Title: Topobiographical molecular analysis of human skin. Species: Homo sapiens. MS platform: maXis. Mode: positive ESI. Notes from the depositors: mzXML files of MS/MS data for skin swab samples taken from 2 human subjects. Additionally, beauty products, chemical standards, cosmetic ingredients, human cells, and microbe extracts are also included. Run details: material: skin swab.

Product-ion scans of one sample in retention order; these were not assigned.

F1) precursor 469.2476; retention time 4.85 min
(103.0532, 29)
(105.0697, 50)
(119.0833, 29)
(121.1056, 31)
(143.1123, 29)
(165.0858, 28)
(165.1343, 40)
(167.1024, 28)
(171.0971, 33)
(175.1521, 31)
(187.1121, 29)
(197.1320, 31)
(261.1109, 100)
(277.0717, 35)
(277.2173, 56)
(355.2110, 28)
(366.1996, 35)
(386.2720, 30)
(407.1928, 30)
(409.1854, 54)
(449.2809, 39)
(467.1123, 30)

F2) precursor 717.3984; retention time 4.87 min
(97.0653, 83)
(139.1094, 83)
(144.0658, 90)
(167.1025, 83)
(199.1220, 86)
(217.1230, 86)
(220.1394, 93)
(231.1333, 83)
(235.1492, 90)
(239.1019, 79)
(255.1185, 97)
(265.1524, 79)
(302.6993, 100)
(303.0626, 83)
(419.8319, 86)
(427.7604, 90)
(431.2672, 90)
(434.2122, 93)
(541.3253, 83)
(550.5330, 83)
(599.3517, 83)
(651.3092, 86)

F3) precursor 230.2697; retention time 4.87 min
(105.0021, 68)
(109.0999, 53)
(115.0522, 53)
(127.1170, 48)
(128.0580, 50)
(131.0612, 65)
(137.0906, 55)
(144.0801, 53)
(147.1030, 50)
(149.0592, 100)
(150.0647, 50)
(151.0527, 63)
(151.1163, 65)
(168.0317, 50)
(187.1317, 53)
(189.9241, 50)
(195.0661, 53)
(200.1052, 70)
(205.0377, 53)
(210.1099, 58)
(227.0938, 58)
(228.2680, 95)

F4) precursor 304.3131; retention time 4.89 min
(121.0991, 66)
(123.0410, 56)
(129.0702, 51)
(137.0626, 56)
(155.1043, 61)
(163.1067, 51)
(167.1425, 59)
(171.1465, 54)
(173.0820, 54)
(191.1036, 54)
(199.0995, 61)
(211.1179, 54)
(252.1134, 54)
(256.2574, 68)
(267.1245, 59)
(267.1927, 100)
(268.2607, 61)
(272.1360, 73)
(272.9633, 54)
(276.7971, 56)
(285.2700, 56)
(289.1816, 54)

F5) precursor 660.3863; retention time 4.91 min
(105.0334, 37)
(111.0446, 27)
(149.0592, 76)
(155.0709, 47)
(156.0713, 10)
(163.0813, 9)
(173.0807, 27)
(211.0948, 38)
(217.1050, 17)
(261.1306, 19)
(339.1441, 9)
(365.1558, 23)
(427.1951, 28)
(428.1983, 10)
(429.1966, 8)
(433.2068, 100)
(434.2078, 25)
(435.2168, 10)
(477.2362, 10)
(581.2603, 20)
(643.2950, 25)
(644.3045, 13)

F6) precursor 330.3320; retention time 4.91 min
(89.0140, 6)
(105.0339, 18)
(111.0796, 11)
(129.0634, 6)
(135.0194, 6)
(148.8249, 6)
(149.0596, 100)
(150.0680, 6)
(155.1045, 6)
(189.9980, 6)
(195.0993, 6)
(200.0432, 7)
(200.1979, 9)
(213.1102, 6)
(251.2029, 13)
(279.2287, 8)
(294.2148, 10)
(294.2796, 28)
(295.2861, 16)
(311.1671, 7)
(312.2924, 17)
(323.6606, 7)

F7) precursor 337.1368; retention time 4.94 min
(107.0823, 20)
(115.0543, 20)
(120.0489, 20)
(146.0702, 19)
(147.1174, 39)
(149.0919, 20)
(151.0723, 31)
(157.0813, 22)
(163.0752, 33)
(169.0797, 28)
(171.1009, 23)
(181.0961, 19)
(209.1177, 29)
(211.0939, 77)
(222.1174, 20)
(225.1055, 19)
(242.9914, 21)
(269.1398, 21)
(283.1783, 21)
(303.1544, 24)
(305.1707, 20)
(335.2174, 100)

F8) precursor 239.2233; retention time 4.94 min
(105.0000, 8)
(105.0336, 49)
(106.0355, 8)
(107.0823, 9)
(146.0558, 10)
(149.1308, 7)
(155.9300, 9)
(161.1245, 9)
(163.0751, 100)
(164.0791, 25)
(167.0742, 10)
(177.0942, 7)
(178.0905, 8)
(187.0877, 9)
(208.1212, 7)
(211.2032, 6)
(224.0596, 7)
(231.0721, 8)
(233.1259, 8)
(237.1412, 15)
(237.1810, 9)

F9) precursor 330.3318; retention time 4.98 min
(93.0718, 10)
(105.0333, 29)
(107.0843, 11)
(137.1374, 10)
(149.0593, 100)
(150.0654, 15)
(155.0820, 9)
(159.0816, 9)
(171.1034, 23)
(192.0921, 10)
(199.1313, 11)
(215.1235, 44)
(231.1838, 16)
(259.1527, 21)
(264.2677, 17)
(275.1970, 9)
(279.1872, 10)
(294.2808, 39)
(295.1773, 10)
(295.2798, 11)
(311.1496, 10)
(312.2865, 11)

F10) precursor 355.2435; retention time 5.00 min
(105.0317, 50)
(125.0992, 59)
(152.0734, 52)
(155.1092, 57)
(186.1180, 57)
(189.1548, 57)
(193.1256, 64)
(195.0966, 50)
(199.0602, 57)
(217.1346, 52)
(219.1256, 52)
(233.0833, 52)
(257.0720, 68)
(257.1899, 52)
(262.7038, 50)
(263.0745, 50)
(267.1374, 50)
(275.1323, 55)
(292.2027, 52)
(299.2186, 70)
(304.0601, 55)
(353.1922, 100)

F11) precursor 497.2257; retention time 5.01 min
(91.0515, 28)
(125.0984, 28)
(149.1113, 29)
(153.0976, 29)
(160.1140, 30)
(177.0951, 42)
(193.0942, 29)
(209.1507, 45)
(233.0782, 43)
(261.1105, 100)
(282.1352, 28)
(289.1822, 50)
(295.0886, 31)
(307.1920, 37)
(365.2300, 31)
(366.1463, 29)
(385.1747, 29)
(413.7348, 31)
(459.2871, 28)
(463.3034, 30)
(495.2436, 38)
(495.3118, 30)

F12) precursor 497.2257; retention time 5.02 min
(135.0792, 13)
(137.1301, 18)
(145.1033, 13)
(149.1283, 21)
(172.0947, 14)
(191.1738, 15)
(261.1103, 100)
(265.2170, 15)
(283.1180, 14)
(283.8311, 16)
(291.2416, 15)
(309.1502, 16)
(311.2198, 23)
(353.2277, 15)
(354.1738, 14)
(379.1810, 16)
(393.9299, 14)
(441.2046, 14)
(460.3140, 15)
(494.2906, 19)
(494.7069, 15)
(495.2966, 24)

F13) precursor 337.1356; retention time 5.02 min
(115.0521, 23)
(119.0879, 40)
(125.0962, 23)
(137.0975, 22)
(149.0603, 27)
(151.0722, 20)
(155.1018, 21)
(177.0783, 21)
(182.1251, 22)
(187.1013, 24)
(212.1013, 20)
(225.1144, 25)
(247.1405, 28)
(252.1828, 24)
(265.1717, 21)
(285.0718, 24)
(296.2579, 20)
(303.1975, 25)
(311.0585, 24)
(315.1114, 24)
(320.1931, 21)
(335.2167, 100)

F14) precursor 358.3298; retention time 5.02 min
(105.0330, 45)
(106.0376, 6)
(129.0680, 7)
(137.0952, 7)
(145.0962, 6)
(155.1068, 6)
(161.1295, 7)
(163.0750, 100)
(163.1524, 9)
(164.0808, 9)
(191.0904, 7)
(197.0762, 7)
(221.1642, 6)
(225.1204, 6)
(231.1779, 7)
(245.0880, 9)
(245.1378, 7)
(280.1549, 7)
(292.1552, 9)
(303.2113, 7)
(331.2271, 7)
(355.4209, 9)

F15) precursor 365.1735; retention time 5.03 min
(105.0306, 30)
(106.0396, 23)
(123.0432, 29)
(129.0522, 24)
(143.1032, 26)
(198.0683, 32)
(203.1304, 28)
(221.0844, 29)
(223.0755, 37)
(241.1198, 23)
(263.1584, 28)
(300.8857, 29)
(320.1184, 27)
(323.0851, 23)
(324.2512, 26)
(327.2697, 18)
(348.2523, 100)
(363.1707, 60)

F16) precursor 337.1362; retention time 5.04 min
(103.0532, 32)
(105.0693, 31)
(147.1125, 46)
(151.0746, 32)
(167.1024, 43)
(176.0716, 32)
(183.1084, 49)
(206.1580, 31)
(211.0601, 32)
(217.0778, 40)
(246.1069, 32)
(260.1159, 40)
(274.0582, 40)
(276.0367, 46)
(285.1826, 34)
(296.0388, 35)
(306.1544, 38)
(314.1414, 34)
(315.2278, 32)
(321.1488, 35)
(335.1805, 88)
(335.2191, 100)

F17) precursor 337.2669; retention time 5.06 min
(135.1176, 21)
(137.0625, 22)
(141.0531, 27)
(167.1061, 20)
(172.0998, 24)
(178.9990, 20)
(205.0802, 19)
(205.1172, 19)
(206.9352, 20)
(209.0802, 26)
(213.8945, 26)
(223.1378, 21)
(233.0741, 22)
(240.1174, 20)
(257.9866, 22)
(289.1720, 20)
(295.0851, 43)
(303.1870, 20)
(321.2363, 21)
(328.1978, 26)
(334.9901, 20)
(335.2166, 100)

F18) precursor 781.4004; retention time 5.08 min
(105.0724, 47)
(109.1040, 49)
(151.0747, 92)
(156.1113, 45)
(157.1026, 58)
(169.0977, 49)
(171.0789, 58)
(177.0941, 45)
(206.0986, 47)
(209.0458, 49)
(225.0517, 45)
(256.0815, 51)
(257.0943, 60)
(279.1816, 100)
(366.1411, 47)
(437.1940, 51)
(438.2132, 64)
(537.0542, 49)
(542.2042, 53)
(562.6680, 57)
(571.6125, 49)
(750.8428, 53)

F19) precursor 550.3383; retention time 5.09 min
(105.0701, 13)
(117.0691, 17)
(119.0901, 12)
(129.0703, 12)
(131.0843, 25)
(173.1310, 82)
(174.1363, 16)
(178.1118, 11)
(233.1519, 89)
(251.1294, 13)
(261.1055, 18)
(293.1770, 31)
(294.1799, 16)
(313.1474, 13)
(473.2361, 100)
(474.2406, 42)
(475.2598, 11)
(526.9897, 21)
(547.2721, 25)
(547.3538, 18)
(548.3619, 14)
(550.3322, 13)

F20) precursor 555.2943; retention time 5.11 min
(91.0527, 34)
(117.0696, 77)
(130.0797, 31)
(131.0852, 100)
(143.1050, 65)
(173.1265, 47)
(177.1128, 34)
(178.9992, 31)
(213.1567, 35)
(227.0608, 32)
(228.1316, 31)
(250.0624, 34)
(267.0953, 34)
(270.0802, 32)
(353.1867, 32)
(356.1261, 40)
(360.1825, 31)
(363.2084, 38)
(495.2214, 62)
(511.1559, 34)
(517.2819, 31)
(553.2813, 38)

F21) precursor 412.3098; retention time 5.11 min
(109.0999, 74)
(119.0872, 100)
(121.0649, 60)
(139.0367, 53)
(141.0555, 47)
(143.0866, 53)
(165.1088, 49)
(170.1258, 49)
(177.0969, 53)
(184.0757, 53)
(207.0240, 47)
(211.1757, 64)
(242.1677, 47)
(244.1023, 49)
(244.1614, 49)
(251.1294, 49)
(262.2203, 66)
(281.2210, 49)
(293.2172, 60)
(322.2458, 49)
(377.2374, 53)
(378.2292, 53)

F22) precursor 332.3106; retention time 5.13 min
(95.0871, 9)
(105.0333, 32)
(106.0352, 6)
(135.0819, 6)
(149.0595, 100)
(149.1284, 6)
(150.0626, 23)
(151.0772, 6)
(155.1415, 13)
(157.1216, 7)
(165.0322, 6)
(173.1187, 7)
(213.1335, 7)
(223.1635, 7)
(262.0662, 6)
(277.2145, 9)
(279.2324, 16)
(280.2282, 6)
(296.2374, 10)
(313.0747, 6)
(313.2647, 6)
(330.2942, 11)

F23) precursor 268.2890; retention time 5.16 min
(98.9727, 26)
(109.1019, 23)
(119.0859, 26)
(120.0968, 26)
(125.0940, 21)
(128.9866, 26)
(132.9550, 22)
(133.0995, 22)
(134.0647, 21)
(135.0767, 60)
(136.0913, 25)
(149.0603, 23)
(149.0971, 21)
(156.0432, 33)
(169.0517, 66)
(178.0575, 70)
(214.0749, 23)
(224.1727, 22)
(227.0786, 28)
(236.0882, 69)
(245.0905, 100)
(254.1031, 28)

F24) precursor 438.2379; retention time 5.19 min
(98.9767, 71)
(153.0608, 74)
(155.0821, 85)
(155.1142, 77)
(208.0122, 77)
(210.1570, 68)
(222.1737, 65)
(231.1356, 68)
(243.1372, 65)
(245.1472, 77)
(265.1491, 65)
(281.1376, 71)
(284.1461, 74)
(302.1183, 82)
(342.2053, 68)
(367.6509, 68)
(368.1505, 74)
(420.3026, 68)
(435.2361, 77)
(435.2834, 100)
(435.5140, 71)
(436.2813, 91)

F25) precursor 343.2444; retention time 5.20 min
(97.1036, 6)
(105.0338, 29)
(119.0858, 7)
(123.0818, 5)
(125.0980, 9)
(137.1031, 8)
(147.0789, 6)
(153.0905, 7)
(155.1054, 15)
(163.0758, 100)
(163.1098, 7)
(163.9764, 6)
(164.0786, 17)
(171.1045, 13)
(181.1220, 9)
(189.1124, 7)
(209.1166, 7)
(216.0374, 6)
(227.1275, 20)
(307.2236, 7)
(325.2011, 18)
(326.2043, 14)

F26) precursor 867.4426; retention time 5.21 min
(95.0465, 52)
(117.0700, 71)
(132.0670, 46)
(147.0837, 48)
(151.0601, 67)
(157.0992, 79)
(167.0880, 48)
(172.1168, 46)
(209.0948, 54)
(227.0488, 52)
(263.0973, 48)
(295.1844, 62)
(335.0815, 46)
(343.1808, 50)
(382.2189, 50)
(416.1409, 54)
(453.1651, 62)
(453.2428, 50)
(486.2701, 48)
(507.2417, 100)
(664.8617, 46)
(828.0439, 48)

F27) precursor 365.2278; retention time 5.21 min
(97.9685, 53)
(109.0999, 66)
(111.1174, 58)
(119.0847, 61)
(121.0991, 68)
(157.1017, 58)
(175.1364, 53)
(191.1152, 53)
(211.0631, 58)
(213.1161, 74)
(229.1178, 61)
(231.8557, 53)
(236.2023, 55)
(244.0962, 55)
(249.1061, 53)
(279.1177, 61)
(304.1575, 63)
(321.2117, 63)
(323.0781, 100)
(345.2355, 63)
(349.1924, 55)
(363.2093, 97)

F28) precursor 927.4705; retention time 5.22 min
(105.0693, 33)
(107.0494, 36)
(128.0580, 49)
(193.1021, 35)
(232.1251, 28)
(245.1349, 38)
(305.1888, 40)
(346.9961, 28)
(365.2028, 36)
(401.8941, 28)
(447.2136, 41)
(507.2377, 39)
(566.9756, 29)
(567.2544, 69)
(627.2805, 46)
(687.2998, 52)
(688.2901, 36)
(748.3047, 37)
(791.0010, 35)
(791.9890, 41)
(923.0148, 100)
(924.0140, 72)

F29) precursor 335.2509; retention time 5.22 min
(111.0776, 35)
(135.0079, 28)
(136.0751, 35)
(142.0941, 33)
(149.0600, 100)
(150.0646, 70)
(163.1169, 33)
(171.1146, 28)
(175.1074, 33)
(227.0817, 33)
(229.0214, 34)
(231.0298, 28)
(251.1987, 28)
(267.1667, 37)
(275.2097, 33)
(277.1810, 52)
(277.2207, 30)
(286.0664, 29)
(315.1926, 32)
(316.2348, 33)
(323.0279, 29)
(333.2010, 62)

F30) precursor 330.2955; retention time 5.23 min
(105.0337, 28)
(125.0940, 15)
(129.0499, 8)
(133.1038, 8)
(135.0842, 7)
(137.1039, 10)
(147.1102, 7)
(149.0595, 100)
(149.1322, 7)
(150.0573, 12)
(161.1295, 14)
(185.0833, 8)
(211.1266, 13)
(213.1509, 11)
(275.2017, 9)
(277.2152, 15)
(278.2203, 18)
(279.2367, 12)
(288.1519, 9)
(295.2275, 19)
(296.2268, 12)
(313.2154, 8)

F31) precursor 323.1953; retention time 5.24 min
(105.0687, 8)
(107.0498, 5)
(115.0559, 8)
(133.0620, 13)
(136.0509, 6)
(147.0812, 5)
(152.0779, 5)
(161.0598, 5)
(176.0804, 28)
(177.0920, 5)
(185.0945, 10)
(191.1068, 6)
(202.0929, 6)
(227.1056, 6)
(230.1239, 5)
(243.1057, 6)
(259.1670, 14)
(260.1711, 5)
(281.1173, 9)
(295.1679, 9)
(321.1083, 100)
(321.2014, 58)

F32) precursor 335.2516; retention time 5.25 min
(106.0355, 38)
(107.0391, 37)
(107.0864, 37)
(110.9749, 40)
(123.0879, 34)
(145.1040, 49)
(149.0612, 100)
(150.0639, 51)
(163.1499, 32)
(175.1731, 32)
(177.0968, 32)
(191.0546, 32)
(205.0091, 32)
(216.1074, 43)
(225.1651, 34)
(247.1342, 38)
(251.1685, 37)
(256.0942, 35)
(280.2293, 66)
(291.2382, 37)
(319.2269, 37)
(333.2010, 60)

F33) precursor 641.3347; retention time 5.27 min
(91.0565, 37)
(95.0857, 34)
(105.0285, 40)
(105.0719, 67)
(115.0529, 53)
(116.0602, 41)
(117.0678, 50)
(128.0612, 100)
(129.0688, 53)
(131.0885, 61)
(141.0696, 37)
(143.0869, 84)
(150.1376, 39)
(157.1019, 63)
(175.0758, 37)
(199.1443, 79)
(247.0842, 36)
(255.1405, 36)
(339.2140, 36)
(389.2045, 53)
(581.2625, 47)
(606.3373, 39)

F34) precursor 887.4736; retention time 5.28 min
(155.0685, 40)
(217.1063, 18)
(455.1878, 17)
(671.2829, 19)
(672.2857, 15)
(741.3300, 16)
(843.3595, 18)
(866.4124, 55)
(867.4130, 26)
(883.3621, 22)
(883.4398, 51)
(884.4329, 100)
(885.1552, 17)
(885.3557, 17)
(885.4341, 32)

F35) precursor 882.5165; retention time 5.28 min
(111.0428, 18)
(125.0584, 8)
(137.0655, 7)
(155.0704, 89)
(156.0734, 21)
(167.1024, 8)
(173.0798, 28)
(199.0962, 14)
(217.1046, 43)
(218.1081, 8)
(239.1263, 7)
(253.1245, 7)
(261.1308, 15)
(316.1851, 8)
(389.1817, 14)
(390.1767, 9)
(433.2104, 10)
(705.7476, 7)
(736.7653, 8)
(865.4078, 100)
(866.4102, 27)
(867.4212, 15)

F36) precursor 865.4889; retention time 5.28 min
(101.0628, 9)
(107.0884, 9)
(111.0445, 24)
(137.0579, 14)
(138.0653, 8)
(143.0817, 9)
(147.0849, 9)
(155.0702, 100)
(173.0817, 36)
(199.0993, 9)
(212.1301, 9)
(217.1104, 17)
(350.1959, 9)
(351.1528, 9)
(435.2606, 10)
(455.2852, 9)
(469.7854, 10)
(485.7041, 9)
(679.3662, 10)
(785.3674, 12)
(821.3749, 9)
(861.5546, 12)

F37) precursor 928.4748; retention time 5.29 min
(197.1319, 48)
(201.1181, 61)
(207.1183, 72)
(221.1280, 56)
(222.1113, 48)
(245.1688, 56)
(247.1444, 78)
(262.1690, 48)
(288.9826, 48)
(305.1917, 65)
(319.2081, 52)
(329.1819, 50)
(351.1901, 48)
(425.2511, 54)
(507.2429, 61)
(567.2563, 63)
(687.2884, 54)
(748.3331, 81)
(764.8824, 54)
(769.9002, 50)
(925.3555, 54)
(926.4412, 100)

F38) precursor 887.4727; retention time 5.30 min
(116.0673, 48)
(125.0561, 60)
(155.0705, 79)
(156.0715, 48)
(195.0798, 47)
(267.1568, 47)
(281.1541, 48)
(333.1729, 47)
(431.2626, 43)
(465.1768, 45)
(535.1986, 43)
(543.8349, 47)
(608.9544, 47)
(662.1669, 43)
(702.6978, 45)
(715.5800, 43)
(866.4075, 60)
(867.4090, 45)
(883.4321, 81)
(883.5220, 59)
(884.4366, 100)
(885.5098, 48)

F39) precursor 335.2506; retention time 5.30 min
(98.9786, 39)
(104.9999, 45)
(105.0345, 47)
(106.0385, 43)
(123.1181, 49)
(133.0627, 45)
(149.0613, 69)
(150.0656, 73)
(151.0599, 41)
(159.1116, 41)
(183.1057, 55)
(209.1635, 43)
(215.0243, 41)
(236.0065, 41)
(250.1093, 45)
(262.1110, 43)
(271.1934, 43)
(273.1774, 41)
(291.1159, 43)
(294.0135, 43)
(333.1641, 73)
(333.2048, 100)

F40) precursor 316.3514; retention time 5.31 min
(91.0552, 4)
(105.0338, 18)
(117.9363, 3)
(134.1083, 3)
(137.0968, 3)
(149.0599, 100)
(150.0628, 20)
(154.1276, 3)
(155.1046, 10)
(164.1341, 4)
(173.0924, 3)
(175.1494, 3)
(177.0907, 4)
(191.1150, 3)
(197.0537, 3)
(209.0559, 4)
(213.0259, 3)
(223.0635, 4)
(273.2555, 4)
(275.1949, 4)
(279.2287, 3)
(301.2257, 10)

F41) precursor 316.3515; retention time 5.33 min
(105.0329, 17)
(111.1173, 3)
(135.1164, 3)
(137.0975, 3)
(141.1216, 3)
(143.0674, 3)
(145.1009, 5)
(149.0592, 100)
(150.0625, 12)
(155.1067, 6)
(181.1602, 5)
(193.1611, 3)
(195.1465, 3)
(204.1388, 4)
(245.2373, 4)
(263.2034, 3)
(263.2404, 10)
(274.1009, 3)
(278.2069, 3)
(281.2443, 4)
(299.2570, 5)
(314.2999, 3)

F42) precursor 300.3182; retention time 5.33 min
(105.0346, 4)
(111.0461, 5)
(117.1000, 6)
(124.1262, 5)
(132.9687, 4)
(163.0152, 5)
(163.0804, 8)
(171.0060, 5)
(184.9101, 5)
(211.2088, 5)
(222.2239, 6)
(225.0785, 5)
(234.9873, 5)
(252.2696, 20)
(253.2435, 5)
(264.2697, 10)
(269.0679, 5)
(269.1396, 6)
(282.2783, 100)
(283.2819, 31)
(284.2853, 7)
(291.0922, 5)

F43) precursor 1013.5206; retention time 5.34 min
(128.0567, 55)
(129.0724, 57)
(137.0881, 51)
(143.0912, 57)
(167.0878, 100)
(219.0667, 51)
(232.9254, 53)
(255.1309, 62)
(261.1590, 53)
(289.1516, 57)
(320.1715, 51)
(331.2045, 57)
(489.2620, 51)
(491.3248, 72)
(593.2786, 72)
(594.2606, 68)
(653.3052, 62)
(659.8869, 55)
(713.3062, 74)
(713.3495, 89)
(714.3271, 51)
(1010.4777, 57)

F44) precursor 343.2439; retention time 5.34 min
(105.0334, 64)
(105.0550, 10)
(109.0979, 8)
(110.1073, 9)
(111.0649, 8)
(121.0640, 9)
(135.1211, 8)
(145.0985, 8)
(149.0700, 8)
(163.0758, 100)
(171.1032, 26)
(176.0557, 8)
(189.1110, 9)
(191.1150, 13)
(209.1147, 14)
(210.1280, 11)
(232.1734, 8)
(256.0814, 11)
(261.1719, 9)
(312.1534, 8)
(325.2026, 47)
(326.2004, 15)

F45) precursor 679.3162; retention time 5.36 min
(119.0813, 6)
(121.1033, 11)
(129.0701, 7)
(149.0578, 13)
(191.1369, 7)
(197.0258, 6)
(198.9983, 6)
(217.1080, 6)
(325.2050, 6)
(334.0989, 6)
(337.1029, 68)
(338.1040, 25)
(363.1793, 9)
(365.1364, 100)
(365.1993, 7)
(366.1366, 22)
(367.1416, 11)
(378.1591, 7)
(399.0804, 7)
(467.2459, 12)
(498.2240, 6)
(525.1675, 6)

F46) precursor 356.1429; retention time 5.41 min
(105.0324, 22)
(117.0032, 2)
(121.1034, 2)
(137.0905, 2)
(149.0596, 100)
(160.9911, 4)
(161.9880, 2)
(163.0246, 2)
(179.0045, 2)
(181.1201, 2)
(183.0734, 2)
(198.1270, 2)
(212.1330, 2)
(239.1570, 2)
(255.0515, 2)
(267.0534, 4)
(291.1872, 4)
(293.0617, 2)
(315.6585, 2)
(339.2546, 2)
(348.6869, 3)
(354.0812, 4)

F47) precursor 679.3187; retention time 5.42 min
(141.0507, 4)
(147.0763, 4)
(175.1178, 4)
(201.1273, 4)
(211.1496, 5)
(248.0226, 4)
(249.1418, 7)
(263.1679, 4)
(337.1048, 75)
(338.1046, 14)
(339.1059, 5)
(339.1956, 4)
(365.1357, 100)
(365.1860, 5)
(366.1400, 50)
(367.1443, 5)
(399.1576, 4)
(489.7703, 5)
(502.2177, 5)
(518.7537, 5)
(677.3396, 4)
(677.4153, 5)

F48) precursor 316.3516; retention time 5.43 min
(105.0332, 17)
(106.0375, 2)
(149.0597, 100)
(150.0632, 5)
(151.0655, 2)

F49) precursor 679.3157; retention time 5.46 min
(158.0750, 4)
(183.0681, 4)
(201.0512, 4)
(215.0797, 4)
(219.1374, 4)
(220.0714, 4)
(243.0991, 4)
(280.9775, 4)
(337.1040, 49)
(338.1036, 12)
(338.2734, 4)
(365.1358, 100)
(366.1363, 18)
(367.1441, 5)
(367.2088, 5)
(370.0450, 4)
(473.2897, 4)
(520.7484, 4)
(565.0191, 4)
(584.2505, 4)
(676.3946, 5)
(677.3959, 4)

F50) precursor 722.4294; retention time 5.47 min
(128.0655, 13)
(129.0673, 20)
(131.0885, 19)
(143.0858, 14)
(147.1174, 11)
(169.1051, 13)
(170.1088, 10)
(171.1179, 17)
(183.1144, 24)
(225.1614, 24)
(285.1842, 24)
(299.1877, 11)
(337.1034, 16)
(345.2062, 61)
(346.2038, 10)
(365.1307, 14)
(405.2234, 26)
(406.2287, 14)
(585.2842, 19)
(645.3105, 100)
(646.3177, 55)
(719.4648, 11)

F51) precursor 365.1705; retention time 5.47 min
(95.0852, 44)
(105.0326, 100)
(107.0452, 51)
(149.0589, 49)
(155.0424, 64)
(164.0744, 60)
(171.1127, 60)
(173.1055, 49)
(185.0940, 64)
(193.1186, 53)
(203.1259, 76)
(229.0002, 47)
(229.1989, 49)
(240.1297, 58)
(258.9723, 56)
(265.1004, 58)
(341.1356, 47)
(343.2394, 49)
(347.2130, 47)
(348.2453, 69)
(363.1819, 51)
(363.2551, 47)

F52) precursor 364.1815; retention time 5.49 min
(97.0652, 21)
(107.0905, 19)
(130.0955, 18)
(143.1055, 18)
(151.1088, 18)
(159.0790, 20)
(163.0729, 46)
(165.0806, 36)
(177.1021, 25)
(199.1331, 28)
(204.1928, 21)
(224.1726, 23)
(267.1562, 19)
(305.1131, 22)
(306.1126, 20)
(323.1289, 36)
(327.2260, 20)
(341.1281, 100)
(346.2482, 24)
(347.0293, 20)
(349.2032, 23)
(359.1428, 20)

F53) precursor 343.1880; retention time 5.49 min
(78.0931, 8)
(105.0336, 25)
(106.0508, 8)
(108.0535, 6)
(125.1273, 6)
(133.1017, 6)
(136.9206, 6)
(148.0255, 8)
(149.1355, 7)
(155.0671, 7)
(163.0751, 100)
(163.1194, 6)
(164.0798, 23)
(195.1798, 6)
(228.1375, 7)
(235.8721, 7)
(248.2419, 6)
(277.1998, 6)
(282.0250, 7)
(318.1256, 6)
(323.1187, 10)
(323.2601, 6)

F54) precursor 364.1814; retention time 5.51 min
(105.0285, 33)
(105.0692, 31)
(107.0822, 41)
(117.0742, 46)
(139.9689, 46)
(143.0651, 36)
(151.1164, 41)
(164.0832, 43)
(165.0831, 43)
(171.1048, 34)
(219.1756, 38)
(229.1627, 39)
(234.1256, 38)
(243.0972, 33)
(249.9993, 33)
(267.1618, 34)
(275.8814, 46)
(303.1558, 33)
(305.1120, 43)
(341.1291, 100)
(359.1371, 43)
(362.2417, 34)

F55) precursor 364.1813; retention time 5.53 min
(105.0339, 46)
(113.0159, 17)
(130.0728, 17)
(133.0834, 15)
(135.0818, 16)
(136.9252, 15)
(161.0992, 15)
(163.0747, 17)
(171.0658, 20)
(173.9017, 18)
(177.0895, 100)
(187.0495, 15)
(189.1383, 20)
(190.9611, 19)
(195.0548, 20)
(243.0905, 16)
(243.1585, 27)
(249.1409, 20)
(319.2286, 16)
(323.1221, 29)
(341.1344, 51)
(347.1817, 28)

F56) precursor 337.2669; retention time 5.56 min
(105.0675, 63)
(110.9790, 66)
(118.0767, 71)
(144.1468, 69)
(148.1102, 74)
(149.0578, 66)
(160.9856, 66)
(177.1285, 63)
(178.8368, 77)
(183.1057, 77)
(193.1168, 63)
(205.1628, 71)
(239.1539, 63)
(275.1982, 100)
(281.2493, 66)
(282.2553, 63)
(317.1723, 71)
(319.2269, 69)
(319.2650, 63)
(326.6650, 66)
(335.1828, 89)
(335.2157, 97)

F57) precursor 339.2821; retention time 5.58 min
(105.0319, 6)
(121.1012, 3)
(135.1349, 3)
(145.1009, 4)
(163.0750, 6)
(182.1196, 3)
(189.1137, 4)
(190.0939, 4)
(213.0742, 4)
(239.0002, 3)
(265.1554, 3)
(278.1184, 5)
(293.2061, 5)
(294.2863, 4)
(303.1212, 4)
(307.1771, 3)
(310.2523, 4)
(322.2455, 4)
(336.1301, 4)
(337.1042, 100)
(337.1555, 7)
(337.2332, 6)

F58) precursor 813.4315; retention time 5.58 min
(91.0581, 38)
(92.9912, 35)
(95.0851, 75)
(117.0704, 38)
(119.0868, 60)
(137.0974, 37)
(152.1150, 41)
(154.0762, 37)
(171.1211, 38)
(179.1054, 38)
(181.1362, 43)
(232.1401, 46)
(251.1796, 100)
(293.1448, 37)
(394.2020, 43)
(450.2632, 41)
(454.2317, 65)
(513.2397, 40)
(513.2711, 68)
(633.3541, 47)
(693.3210, 41)
(809.3928, 53)

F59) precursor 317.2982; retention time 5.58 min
(105.0335, 53)
(109.1019, 7)
(121.1031, 7)
(123.1115, 10)
(125.1340, 9)
(127.0765, 7)
(147.1173, 8)
(149.0607, 100)
(150.0601, 13)
(151.1129, 7)
(155.1414, 22)
(156.1087, 7)
(180.1954, 8)
(199.1330, 11)
(203.1740, 12)
(245.2196, 12)
(253.2490, 9)
(261.1173, 8)
(263.2349, 13)
(281.1808, 7)
(281.2419, 8)
(283.0041, 9)

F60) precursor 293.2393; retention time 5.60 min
(95.0483, 55)
(113.8948, 18)
(121.0637, 38)
(121.1070, 29)
(145.1045, 34)
(149.0967, 19)
(149.1313, 41)
(151.1110, 57)
(159.1192, 21)
(161.0941, 36)
(163.0407, 22)
(163.1109, 19)
(165.1282, 30)
(171.1008, 22)
(177.1277, 22)
(208.1010, 21)
(223.1358, 100)
(227.1056, 22)
(234.1751, 19)
(237.1503, 36)
(275.1938, 32)
(290.1974, 19)

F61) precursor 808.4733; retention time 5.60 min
(105.0683, 15)
(119.0861, 11)
(121.1013, 12)
(128.0579, 15)
(131.0851, 25)
(133.1012, 15)
(143.0855, 26)
(180.0941, 15)
(183.1188, 14)
(195.1170, 13)
(223.1435, 13)
(251.1787, 39)
(311.1995, 17)
(371.2262, 20)
(431.2416, 51)
(432.2447, 23)
(491.2604, 24)
(571.7170, 11)
(655.0284, 11)
(731.3463, 100)
(732.3559, 17)
(733.3665, 21)

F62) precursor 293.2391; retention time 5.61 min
(93.0698, 10)
(95.0477, 11)
(107.0857, 12)
(135.0795, 12)
(137.0970, 13)
(139.1105, 13)
(149.0958, 11)
(151.1115, 100)
(152.1131, 22)
(159.1179, 16)
(177.1276, 31)
(191.1402, 10)
(205.1274, 10)
(217.1228, 10)
(223.1290, 11)
(224.1398, 17)
(247.2053, 15)
(257.1858, 13)
(263.1357, 9)
(275.1975, 42)
(277.2165, 23)
(291.1937, 24)

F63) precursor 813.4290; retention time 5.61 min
(91.0515, 28)
(105.0681, 35)
(113.0603, 20)
(117.0684, 36)
(119.0900, 27)
(121.0997, 27)
(143.0827, 26)
(155.0883, 30)
(169.1003, 20)
(183.1182, 36)
(187.1082, 21)
(201.1640, 23)
(209.1308, 25)
(251.1778, 100)
(252.1871, 27)
(311.2024, 33)
(372.2222, 20)
(393.1968, 28)
(453.2160, 26)
(614.9996, 21)
(754.3406, 20)
(810.7748, 23)
